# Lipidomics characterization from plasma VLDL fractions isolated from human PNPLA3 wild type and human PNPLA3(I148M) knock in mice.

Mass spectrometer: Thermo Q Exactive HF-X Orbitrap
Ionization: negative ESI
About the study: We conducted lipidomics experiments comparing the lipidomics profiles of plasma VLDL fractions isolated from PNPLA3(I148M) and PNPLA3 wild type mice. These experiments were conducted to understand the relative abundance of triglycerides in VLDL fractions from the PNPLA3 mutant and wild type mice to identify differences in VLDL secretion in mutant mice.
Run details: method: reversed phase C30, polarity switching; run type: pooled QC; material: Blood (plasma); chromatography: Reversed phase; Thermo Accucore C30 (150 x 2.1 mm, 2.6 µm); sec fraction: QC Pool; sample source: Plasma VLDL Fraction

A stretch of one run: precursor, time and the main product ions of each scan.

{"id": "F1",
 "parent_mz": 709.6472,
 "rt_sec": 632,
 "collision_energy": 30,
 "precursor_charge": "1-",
 "moz": [119.0330,135.9117,162.0655,176.1399,195.2375,258.8159,266.7597,277.8132,286.8352,369.4318,372.1231,375.8101,399.4319,663.5165,700.7044],
 "ab": [54,46,47,49,45,43,48,47,52,57,48,62,48,50,100]}

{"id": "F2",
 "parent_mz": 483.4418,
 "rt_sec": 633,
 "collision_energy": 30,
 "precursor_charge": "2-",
 "moz": [67.2690,76.6419,91.0211,116.3476,125.4307,127.3191,135.0508,160.2651,164.9031,189.5606,207.0166,208.3776,210.7870,214.5489,296.4132,302.5907,375.4682,408.6177,425.2000,483.4421,556.8924,598.8456,600.8665,609.1508,782.0406],
 "ab": [7,8,8,8,7,8,8,9,10,7,7,7,9,35,8,10,9,8,9,100,8,10,11,9,9]}

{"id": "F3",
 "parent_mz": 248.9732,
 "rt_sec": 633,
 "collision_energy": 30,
 "moz": [210.7894,248.9730],
 "ab": [1,100]}

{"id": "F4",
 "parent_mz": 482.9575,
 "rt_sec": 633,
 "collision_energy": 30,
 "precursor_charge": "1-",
 "moz": [59.0126,83.0975,84.9929,97.1175,106.9265,199.8454,202.2418,210.7608,210.7732],
 "ab": [12,9,8,9,9,9,9,100,20]}

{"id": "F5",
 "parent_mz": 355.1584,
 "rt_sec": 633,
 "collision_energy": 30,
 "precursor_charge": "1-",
 "moz": [68.9369,116.9275,159.1889,300.7025,355.1586],
 "ab": [27,95,29,26,100]}

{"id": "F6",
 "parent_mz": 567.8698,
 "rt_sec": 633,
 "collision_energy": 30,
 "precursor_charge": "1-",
 "moz": [56.0304,61.9872,124.9239,265.2380,458.3691],
 "ab": [51,100,51,54,63]}

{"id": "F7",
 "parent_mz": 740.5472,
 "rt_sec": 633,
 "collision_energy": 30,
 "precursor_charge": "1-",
 "moz": [152.9950,171.0054,241.2171,288.2925],
 "ab": [8,3,37,100]}

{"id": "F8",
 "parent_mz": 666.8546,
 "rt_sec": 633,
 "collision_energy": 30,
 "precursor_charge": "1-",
 "moz": [65.8853,84.9573,100.9325,101.8865,115.9197,132.9050,158.9747,162.0906,206.0551],
 "ab": [20,19,77,17,100,19,57,24,19]}

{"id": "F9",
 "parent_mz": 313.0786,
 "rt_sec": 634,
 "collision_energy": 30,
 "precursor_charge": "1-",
 "moz": [52.9027,60.0104,91.0210,107.8970,108.0380,130.0058,162.0773,194.9253,203.9478,231.9393,273.1375,274.1316],
 "ab": [7,8,100,8,8,8,9,9,8,9,8,8]}

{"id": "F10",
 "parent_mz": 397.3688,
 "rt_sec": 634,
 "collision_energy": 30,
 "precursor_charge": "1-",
 "moz": [57.0170,59.0127,68.9242,86.8918,123.0939,193.8629,194.7721,199.9126,235.0633,239.8333,309.9974,363.0337,397.3683],
 "ab": [11,100,12,11,11,12,11,13,12,12,13,11,84]}

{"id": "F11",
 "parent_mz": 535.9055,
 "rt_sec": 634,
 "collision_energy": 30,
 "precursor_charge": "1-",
 "moz": [61.9872,62.2625,68.4319,73.6021,85.3398,89.5502,91.5577,98.8514,253.3841,285.4825,302.5921,302.6130,519.9667],
 "ab": [35,25,21,22,24,21,32,24,23,23,100,35,24]}

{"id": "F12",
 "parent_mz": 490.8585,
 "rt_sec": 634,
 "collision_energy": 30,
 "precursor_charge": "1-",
 "moz": [51.0074,183.9811,283.1072,334.8092,343.2491,439.0173,443.9881,466.1330],
 "ab": [80,99,80,90,74,80,82,100]}

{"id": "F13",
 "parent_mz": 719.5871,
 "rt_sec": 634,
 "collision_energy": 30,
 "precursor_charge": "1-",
 "moz": [61.9871,116.1501,138.9208,157.8906,220.7502,231.0236,252.0345,268.8224,365.8445,392.4155,451.2061,590.9200,662.5264,700.2780],
 "ab": [72,63,50,60,50,54,53,49,62,56,55,60,63,100]}

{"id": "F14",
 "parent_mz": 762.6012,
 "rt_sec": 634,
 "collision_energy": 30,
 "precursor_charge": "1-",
 "moz": [61.9872,81.0603,196.7915,285.0375,408.6552,543.1342,746.1294,750.2879],
 "ab": [100,4,4,5,5,5,5,5]}

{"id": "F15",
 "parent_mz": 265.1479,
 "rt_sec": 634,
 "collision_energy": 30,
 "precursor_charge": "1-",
 "moz": [89.9852,93.9221,96.9589,146.1201,224.9577,229.7772,265.1478],
 "ab": [4,4,14,4,3,4,100]}

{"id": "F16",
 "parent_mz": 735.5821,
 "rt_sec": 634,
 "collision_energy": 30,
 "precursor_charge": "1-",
 "moz": [89.0654,115.8839,116.1075,127.8898,138.0520,140.0600,146.0637,151.0793,169.9625,233.2615,248.8284,286.8444,316.6899,318.6684,326.0902,352.2029,443.7020,519.5241,560.4232,601.7753,657.9655],
 "ab": [86,100,84,87,90,82,76,76,88,79,77,80,86,87,84,100,83,91,90,93,84]}

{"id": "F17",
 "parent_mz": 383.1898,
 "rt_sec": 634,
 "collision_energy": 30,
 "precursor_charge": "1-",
 "moz": [116.9276,253.2930,337.3488,371.1887,379.7634,381.0559,383.1899],
 "ab": [74,20,29,20,20,17,100]}

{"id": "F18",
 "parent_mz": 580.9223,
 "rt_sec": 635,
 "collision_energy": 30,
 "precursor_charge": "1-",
 "moz": [55.9216,115.9198,141.1682,147.1772,174.9318,186.0202,221.1013,245.9500,272.0019,314.0116],
 "ab": [61,100,66,70,63,70,67,63,70,73]}

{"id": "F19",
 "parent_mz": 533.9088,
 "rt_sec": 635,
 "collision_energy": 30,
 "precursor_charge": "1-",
 "moz": [61.9873,146.9417,196.9840,202.9457,210.2132,210.2263,229.1710,237.9700,265.0783],
 "ab": [17,10,9,10,100,62,10,10,10]}

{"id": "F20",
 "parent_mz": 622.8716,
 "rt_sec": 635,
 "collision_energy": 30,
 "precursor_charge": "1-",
 "moz": [58.9119,148.0950,158.9745,345.3701,493.3163,521.9767,600.9011],
 "ab": [73,81,100,93,95,91,90]}

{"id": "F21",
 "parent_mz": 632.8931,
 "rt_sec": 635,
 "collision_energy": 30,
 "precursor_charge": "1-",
 "moz": [71.9089,100.9327,113.9635,115.9197,118.9125,142.9506,158.9749,184.0062,186.9883,210.2077,249.0831,262.8226,382.0157,525.5804],
 "ab": [6,16,6,20,6,6,21,7,7,100,7,6,6,6]}

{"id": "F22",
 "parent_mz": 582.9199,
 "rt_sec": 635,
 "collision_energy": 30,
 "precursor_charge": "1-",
 "moz": [62.0180,141.1854,168.9050,191.9981,233.7458,272.8219,352.7632,444.3458,512.5472],
 "ab": [87,82,83,93,77,87,83,95,100]}

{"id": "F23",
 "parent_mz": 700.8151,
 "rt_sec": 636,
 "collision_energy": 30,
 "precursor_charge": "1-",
 "moz": [78.0375,100.9326,106.0205,115.9198,158.9748,214.0924,214.2097,214.2227,223.9770,252.9901,296.9757,402.0895,421.7611,523.2460,638.4683,678.6063],
 "ab": [23,53,28,64,38,30,41,100,28,29,31,25,29,28,29,36]}

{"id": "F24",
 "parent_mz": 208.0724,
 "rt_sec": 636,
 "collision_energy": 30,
 "moz": [58.9699,74.0550,126.1652,166.0614,190.0056],
 "ab": [9,10,8,100,8]}

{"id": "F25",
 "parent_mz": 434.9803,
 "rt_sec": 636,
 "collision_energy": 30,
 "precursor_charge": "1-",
 "moz": [53.4902,59.6312,64.4486,85.7082,95.5389,104.2083,106.0534,203.3235,214.5401,214.5518,226.9028,302.6005,399.0475],
 "ab": [26,30,29,30,29,25,28,29,56,100,29,74,31]}

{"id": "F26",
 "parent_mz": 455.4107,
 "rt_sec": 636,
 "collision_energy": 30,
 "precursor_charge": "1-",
 "moz": [74.0569,83.0028,91.0211,110.9324,135.1708,225.1874,288.1960,407.9692,439.3625,455.4116],
 "ab": [13,11,14,12,14,12,13,13,14,100]}

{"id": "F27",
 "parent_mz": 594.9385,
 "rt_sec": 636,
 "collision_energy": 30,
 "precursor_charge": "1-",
 "moz": [59.8953,64.0870,87.0330,115.9199,162.1221,170.0606,205.2072,335.0204,422.4629,555.5486,560.2454,575.5665],
 "ab": [65,98,75,100,99,71,71,85,83,75,79,91]}

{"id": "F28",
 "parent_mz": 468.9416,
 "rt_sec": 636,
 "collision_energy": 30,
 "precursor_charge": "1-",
 "moz": [59.0127,62.4521,74.3955,91.3647,145.5572,210.4381,302.6061,402.9212],
 "ab": [13,7,7,6,6,100,24,7]}

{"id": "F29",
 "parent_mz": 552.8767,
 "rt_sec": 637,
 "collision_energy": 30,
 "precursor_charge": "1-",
 "moz": [55.9917,91.0208,149.8470,160.0273,162.1216,196.8212,214.2556,286.7611,422.4931,494.0873,512.7923],
 "ab": [73,89,73,74,100,75,81,80,82,83,95]}

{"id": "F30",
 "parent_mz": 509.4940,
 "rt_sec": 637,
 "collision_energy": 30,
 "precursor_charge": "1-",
 "moz": [59.0128,68.1006,380.9431,468.6776,479.4831,509.4954],
 "ab": [100,22,24,25,34,68]}

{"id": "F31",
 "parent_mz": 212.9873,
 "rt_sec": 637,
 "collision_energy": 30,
 "moz": [61.9761,74.9074,91.9977,112.9844,118.9232,128.0092,166.9933,168.9886,175.9943,210.8004,210.8134],
 "ab": [4,4,4,16,39,100,8,46,4,36,13]}

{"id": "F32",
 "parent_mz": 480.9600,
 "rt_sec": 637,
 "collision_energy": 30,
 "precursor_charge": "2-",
 "moz": [110.0446,124.2066,210.5426,210.5555,230.8109,302.5990,344.8768,398.6686,409.3106,451.4518,603.9371,781.8926],
 "ab": [12,12,100,74,13,51,13,14,26,34,17,16]}

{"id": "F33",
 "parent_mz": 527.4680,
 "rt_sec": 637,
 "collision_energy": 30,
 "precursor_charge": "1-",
 "moz": [82.0643,90.0155,93.0167,110.9207,174.0728,266.0079,293.1804,306.9429,527.4669],
 "ab": [11,11,38,13,12,11,11,11,100]}

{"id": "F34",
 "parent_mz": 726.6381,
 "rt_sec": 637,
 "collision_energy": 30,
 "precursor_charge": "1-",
 "moz": [61.9873,121.1273,166.1841,169.0177,204.8876,277.7736,603.6907,700.2311],
 "ab": [100,7,7,8,7,8,9,11]}

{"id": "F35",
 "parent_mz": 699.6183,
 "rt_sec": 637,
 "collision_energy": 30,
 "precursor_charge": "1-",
 "moz": [113.0271,210.8424,210.8547,298.1459,321.9765,365.3795,596.8051,610.0156,633.4751,661.2408,668.9843],
 "ab": [9,27,100,11,10,10,11,10,10,11,10]}

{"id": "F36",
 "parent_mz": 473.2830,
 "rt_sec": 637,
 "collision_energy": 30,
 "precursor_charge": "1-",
 "moz": [146.9337,289.8671,331.2740,332.8965,394.2203,431.8582,473.2828],
 "ab": [6,6,7,6,6,6,100]}

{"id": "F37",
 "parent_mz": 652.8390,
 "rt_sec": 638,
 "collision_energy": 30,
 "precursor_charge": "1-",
 "moz": [56.0212,100.9324,112.0504,115.9197,158.9745,512.5703,544.7575,636.6271],
 "ab": [24,55,20,79,100,25,23,28]}

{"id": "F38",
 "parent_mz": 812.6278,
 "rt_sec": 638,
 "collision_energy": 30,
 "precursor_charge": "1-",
 "moz": [61.0207,119.9280,126.9039,128.0092,210.2640,233.0238,535.6509,649.6393,792.8537],
 "ab": [5,5,5,100,15,4,4,5,6]}

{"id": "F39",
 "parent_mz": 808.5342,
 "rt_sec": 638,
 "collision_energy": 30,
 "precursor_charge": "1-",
 "moz": [116.0484,122.9735,167.9187,241.2170,288.2925,439.4089,601.0257,606.7952],
 "ab": [10,9,10,36,100,10,10,10]}

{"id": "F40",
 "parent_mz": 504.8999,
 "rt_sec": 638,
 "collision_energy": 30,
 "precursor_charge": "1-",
 "moz": [129.0196,354.4046,377.8217,381.2753,447.4448],
 "ab": [82,83,79,99,100]}
